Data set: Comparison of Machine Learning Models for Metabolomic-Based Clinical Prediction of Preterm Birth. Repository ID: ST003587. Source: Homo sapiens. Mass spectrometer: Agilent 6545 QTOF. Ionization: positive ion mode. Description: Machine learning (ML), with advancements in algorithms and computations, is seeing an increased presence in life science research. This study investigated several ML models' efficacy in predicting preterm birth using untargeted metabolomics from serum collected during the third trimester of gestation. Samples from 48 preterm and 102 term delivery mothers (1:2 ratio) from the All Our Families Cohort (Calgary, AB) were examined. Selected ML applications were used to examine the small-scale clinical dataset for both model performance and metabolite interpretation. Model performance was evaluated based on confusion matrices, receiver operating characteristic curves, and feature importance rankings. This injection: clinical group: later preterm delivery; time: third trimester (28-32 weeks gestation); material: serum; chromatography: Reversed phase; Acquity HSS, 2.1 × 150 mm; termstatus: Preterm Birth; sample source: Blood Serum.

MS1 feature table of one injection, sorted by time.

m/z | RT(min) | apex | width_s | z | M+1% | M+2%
282.041 | 3.73 | 6.0e2 | 4 | - | - | -
169.086 | 3.74 | 3.2e3 | 5 | 1 | 10 | -
249.071 | 3.74 | 2.9e3 | 6 | 1 | 15 | -
151.076 | 3.74 | 2.0e3 | 3 | - | - | -
187.096 | 3.74 | 1.9e3 | 8 | - | - | -
205.107 | 3.74 | 1.4e3 | 6 | - | - | -
243.055 | 3.74 | 1.0e3 | 5 | - | - | -
109.517 | 3.74 | 8.9e2 | 4 | - | - | -
105.070 | 3.74 | 8.4e2 | 6 | - | - | -
122.545 | 3.74 | 8.1e2 | 4 | - | - | -
271.053 | 3.74 | 7.6e2 | 4 | - | - | -
333.178 | 3.74 | 5.8e2 | 7 | - | - | -
653.362 | 3.74 | 3.1e3 | 3 | - | - | -
193.095 | 3.74 | 1.5e3 | 4 | - | - | -
114.055 | 3.74 | 1.0e3 | 6 | - | - | -
335.157 | 3.74 | 9.9e2 | 5 | - | - | -
90.022 | 3.74 | 7.0e2 | 4 | - | - | -
249.157 | 3.75 | 6.1e2 | 3 | - | - | -
252.134 | 3.76 | 3.1e3 | 3 | - | - | -
243.083 | 3.76 | 1.1e3 | 3 | - | - | -
352.222 | 3.76 | 1.3e3 | 4 | - | - | -
213.073 | 3.76 | 1.1e3 | 5 | - | - | -
330.178 | 3.77 | 2.1e3 | 3 | 1 | 16 | -
245.099 | 3.77 | 1.8e3 | 4 | - | - | -
154.086 | 3.77 | 6.7e2 | 5 | - | - | -
249.121 | 3.77 | 6.5e2 | 4 | - | - | -
239.139 | 3.77 | 2.2e3 | 5 | 1 | 17 | -
314.180 | 3.77 | 8.1e2 | 3 | - | - | -
211.144 | 3.77 | 8.0e2 | 3 | - | - | -
365.177 | 3.77 | 7.4e2 | 6 | - | - | -
499.251 | 3.77 | 5.9e2 | 4 | - | - | -
140.107 | 3.78 | 2.1e3 | 3 | - | - | -
343.031 | 3.78 | 2.0e3 | 3 | - | - | -
341.118 | 3.78 | 9.0e2 | 3 | - | - | -
335.101 | 3.78 | 6.5e2 | 7 | - | - | -
155.107 | 3.79 | 2.5e3 | 3 | - | - | -
185.079 | 3.79 | 1.8e3 | 4 | - | - | -
190.084 | 3.79 | 3.6e3 | 3 | 1 | 14 | -
283.166 | 3.79 | 1.5e3 | 4 | - | - | -
133.539 | 3.79 | 9.6e2 | 6 | - | - | -
238.106 | 3.79 | 9.5e2 | 4 | - | - | -
626.351 | 3.79 | 7.6e2 | 4 | 1 | 36 | -
520.261 | 3.79 | 6.3e2 | 6 | - | - | -
142.544 | 3.79 | 6.1e2 | 7 | - | - | -
617.314 | 3.80 | 1.8e3 | 7 | - | - | -
168.101 | 3.80 | 1.4e3 | 4 | - | - | -
388.184 | 3.80 | 1.3e3 | 5 | - | - | -
171.113 | 3.81 | 2.7e3 | 4 | - | - | -
556.309 | 3.81 | 1.3e3 | 8 | - | - | -
236.090 | 3.81 | 7.1e2 | 7 | - | - | -
221.079 | 3.81 | 3.0e3 | 4 | 1 | 11 | -
193.084 | 3.81 | 2.5e3 | 5 | - | - | -
144.102 | 3.81 | 1.8e3 | 4 | - | - | -
267.120 | 3.81 | 1.5e3 | 8 | - | - | -
174.058 | 3.81 | 1.4e3 | 3 | - | - | -
205.084 | 3.81 | 1.4e3 | 3 | - | - | -
156.102 | 3.81 | 1.3e3 | 4 | - | - | -
501.267 | 3.81 | 1.2e3 | 11 | 1 | 27 | -
432.210 | 3.81 | 1.0e3 | 4 | - | - | -
344.157 | 3.81 | 8.3e2 | 3 | - | - | -
410.228 | 3.81 | 7.0e2 | 3 | - | - | -
283.115 | 3.81 | 7.0e2 | 7 | - | - | -
167.068 | 3.81 | 6.7e2 | 4 | - | - | -
618.317 | 3.81 | 6.2e2 | 5 | - | - | -
178.084 | 3.82 | 4.8e3 | 3 | - | - | -
196.041 | 3.82 | 4.5e3 | 3 | 1 | 8 | -
158.154 | 3.82 | 1.5e3 | 3 | - | - | -
453.245 | 3.82 | 1.5e3 | 3 | 2 | 49 | -
125.107 | 3.82 | 1.1e3 | 4 | - | - | -
255.655 | 3.82 | 6.2e2 | 2 | - | - | -
197.079 | 3.82 | 3.1e3 | 8 | 1 | 12 | -
102.092 | 3.82 | 2.0e3 | 4 | - | - | -
408.248 | 3.82 | 6.8e2 | 13 | - | - | -
93.070 | 3.82 | 6.2e2 | 4 | - | - | -
295.132 | 3.83 | 2.0e3 | 4 | 1 | 16 | -
139.076 | 3.83 | 1.3e3 | 5 | - | - | -
272.123 | 3.83 | 8.2e2 | 5 | - | - | -
248.128 | 3.83 | 7.0e2 | 4 | - | - | -
111.081 | 3.84 | 2.2e3 | 5 | - | - | -
169.134 | 3.84 | 1.5e3 | 3 | - | - | -
182.035 | 3.84 | 1.2e3 | 3 | - | - | -
269.130 | 3.84 | 9.0e2 | 2 | - | - | -
153.091 | 3.84 | 8.6e2 | 7 | - | - | -
246.170 | 3.84 | 3.6e3 | 3 | 1 | 13 | -
97.065 | 3.84 | 1.5e3 | 6 | - | - | -
247.143 | 3.84 | 1.4e3 | 4 | - | - | -
160.053 | 3.84 | 1.3e3 | 4 | - | - | -
115.075 | 3.84 | 7.1e2 | 5 | - | - | -
217.105 | 3.84 | 6.0e2 | 5 | - | - | -
361.172 | 3.85 | 1.0e3 | 3 | - | - | -
291.132 | 3.85 | 8.9e2 | 4 | - | - | -
328.160 | 3.85 | 8.8e2 | 3 | - | - | -
229.141 | 3.85 | 7.8e2 | 3 | - | - | -
483.257 | 3.85 | 4.3e3 | 14 | 1 | 25 | -
152.107 | 3.85 | 6.7e2 | 6 | - | - | -
505.301 | 3.86 | 2.9e3 | 10 | 1 | 26 | -
237.110 | 3.86 | 1.6e3 | 7 | - | - | -
134.547 | 3.86 | 1.0e3 | 7 | - | - | -
490.251 | 3.86 | 7.3e2 | 3 | - | - | -
575.303 | 3.86 | 6.4e2 | 7 | - | - | -
295.078 | 3.86 | 6.5e2 | 3 | - | - | -
524.283 | 3.87 | 1.2e3 | 3 | 1 | 31 | -
215.089 | 3.87 | 1.1e3 | 4 | - | - | -
195.062 | 3.87 | 7.3e2 | 8 | - | - | -
180.100 | 3.87 | 1.4e3 | 10 | - | - | -
123.091 | 3.87 | 5.9e2 | 3 | - | - | -
224.164 | 3.88 | 1.0e3 | 4 | - | - | -
307.128 | 3.88 | 7.5e2 | 9 | - | - | -
256.154 | 3.89 | 7.5e2 | 4 | - | - | -
138.092 | 3.89 | 4.4e3 | 3 | 1 | 7 | -
242.175 | 3.89 | 2.9e3 | 4 | 1 | 12 | -
250.084 | 3.89 | 1.2e3 | 6 | - | - | -
299.146 | 3.89 | 9.5e2 | 5 | - | - | -
191.045 | 3.89 | 9.2e2 | 4 | - | - | -
125.523 | 3.89 | 7.2e2 | 4 | - | - | -
310.128 | 3.89 | 6.0e2 | 5 | - | - | -
309.180 | 3.90 | 1.3e3 | 8 | - | - | -
446.227 | 3.90 | 7.9e2 | 15 | - | - | -
215.029 | 3.90 | 1.2e3 | 5 | - | - | -
104.536 | 3.90 | 1.0e3 | 3 | - | - | -
273.064 | 3.90 | 9.1e2 | 6 | - | - | -
233.126 | 3.91 | 2.7e3 | 5 | - | - | -
330.178 | 3.91 | 1.8e3 | 3 | 1 | 24 | -
258.206 | 3.91 | 5.9e2 | 3 | - | - | -
360.188 | 3.91 | 6.0e2 | 16 | - | - | -
208.095 | 3.92 | 1.4e3 | 3 | - | - | -
240.159 | 3.92 | 7.4e2 | 4 | - | - | -
144.102 | 3.92 | 3.0e3 | 3 | - | - | -
179.128 | 3.92 | 1.6e3 | 3 | - | - | -
96.961 | 3.92 | 6.1e2 | 64 | - | - | -
437.225 | 3.92 | 5.8e2 | 4 | - | - | -
147.041 | 3.93 | 4.3e3 | 3 | 1 | 7 | -
289.125 | 3.93 | 2.2e3 | 4 | - | - | -
521.295 | 3.93 | 1.1e3 | 10 | 1 | 30 | -
88.039 | 3.93 | 1.0e3 | 3 | - | - | -
352.222 | 3.93 | 6.9e2 | 4 | - | - | -
280.122 | 3.93 | 6.0e2 | 5 | - | - | -
214.008 | 3.94 | 2.4e3 | 3 | - | - | -
245.127 | 3.94 | 1.8e3 | 2 | - | - | -
445.230 | 3.94 | 1.7e3 | 5 | - | - | -
125.107 | 3.94 | 1.4e3 | 4 | - | - | -
338.193 | 3.94 | 1.4e3 | 3 | - | - | -
191.030 | 3.94 | 1.2e3 | 3 | - | - | -
125.541 | 3.94 | 1.0e3 | 6 | - | - | -
194.118 | 3.94 | 3.4e3 | 4 | 1 | 14 | -
128.071 | 3.94 | 8.4e2 | 6 | - | - | -
265.155 | 3.94 | 7.8e2 | 3 | - | - | -
181.123 | 3.94 | 6.9e2 | 4 | - | - | -
405.218 | 3.94 | 6.9e2 | 8 | - | - | -
223.145 | 3.94 | 5.9e2 | 5 | - | - | -
247.078 | 3.95 | 3.1e3 | 4 | - | - | -
176.069 | 3.95 | 1.9e3 | 4 | - | - | -
124.076 | 3.95 | 1.7e3 | 4 | - | - | -
80.507 | 3.95 | 1.2e3 | 4 | - | - | -
121.534 | 3.95 | 9.2e2 | 4 | - | - | -
303.132 | 3.95 | 8.4e2 | 4 | - | - | -
256.116 | 3.95 | 7.1e2 | 5 | - | - | -
365.155 | 3.95 | 7.1e2 | 3 | - | - | -
148.562 | 3.95 | 6.8e2 | 3 | - | - | -
327.201 | 3.95 | 3.7e3 | 3 | 1 | 14 | -
101.020 | 3.95 | 3.4e3 | 3 | - | - | -
255.170 | 3.95 | 3.1e3 | 4 | 1 | 13 | -
105.033 | 3.95 | 2.4e3 | 4 | - | - | -
206.012 | 3.95 | 2.3e3 | 3 | - | - | -
183.079 | 3.95 | 1.6e3 | 4 | - | - | -
488.271 | 3.95 | 9.3e2 | 3 | - | - | -
126.531 | 3.95 | 6.9e2 | 4 | - | - | -
409.203 | 3.95 | 6.6e2 | 7 | - | - | -
259.054 | 3.95 | 6.5e2 | 4 | - | - | -
211.058 | 3.95 | 6.0e2 | 4 | - | - | -
404.215 | 3.96 | 3.8e3 | 7 | - | - | -
170.081 | 3.96 | 1.9e3 | 3 | - | - | -
202.048 | 3.96 | 1.8e3 | 3 | - | - | -
320.125 | 3.96 | 1.1e3 | 4 | - | - | -
203.029 | 3.96 | 9.8e2 | 4 | - | - | -
569.240 | 3.96 | 7.5e2 | 3 | - | - | -
413.214 | 3.96 | 5.8e2 | 3 | - | - | -
345.178 | 3.96 | 2.3e3 | 3 | 1 | 20 | -
303.191 | 3.96 | 1.4e3 | 3 | - | - | -
214.045 | 3.97 | 7.6e2 | 4 | - | - | -
589.319 | 3.97 | 4.3e3 | 6 | 1 | 25 | -
478.251 | 3.97 | 1.7e3 | 7 | - | - | -
269.185 | 3.97 | 8.3e2 | 4 | - | - | -
175.034 | 3.98 | 3.0e3 | 7 | 1 | 9 | -
654.346 | 3.98 | 2.3e3 | 5 | 1 | 33 | -
499.252 | 3.98 | 1.7e3 | 3 | 1 | 34 | -
229.141 | 3.98 | 9.9e2 | 3 | - | - | -
323.196 | 3.98 | 8.5e2 | 5 | - | - | -
183.063 | 3.98 | 8.4e2 | 4 | - | - | -
154.086 | 3.98 | 7.9e2 | 5 | - | - | -
183.101 | 3.98 | 3.4e3 | 8 | 1 | 12 | -
427.230 | 3.98 | 6.6e2 | 5 | - | - | -
764.429 | 3.99 | 1.9e3 | 5 | - | - | -
189.014 | 3.99 | 1.3e3 | 3 | - | - | -
265.105 | 3.99 | 6.8e2 | 7 | - | - | -
686.371 | 3.99 | 6.4e2 | 9 | - | - | -
444.245 | 3.99 | 6.4e2 | 23 | - | - | -
559.309 | 4.00 | 3.0e3 | 12 | 1 | 24 | -
388.220 | 4.00 | 3.0e3 | 3 | 1 | 15 | -
218.139 | 4.00 | 7.2e2 | 8 | - | - | -
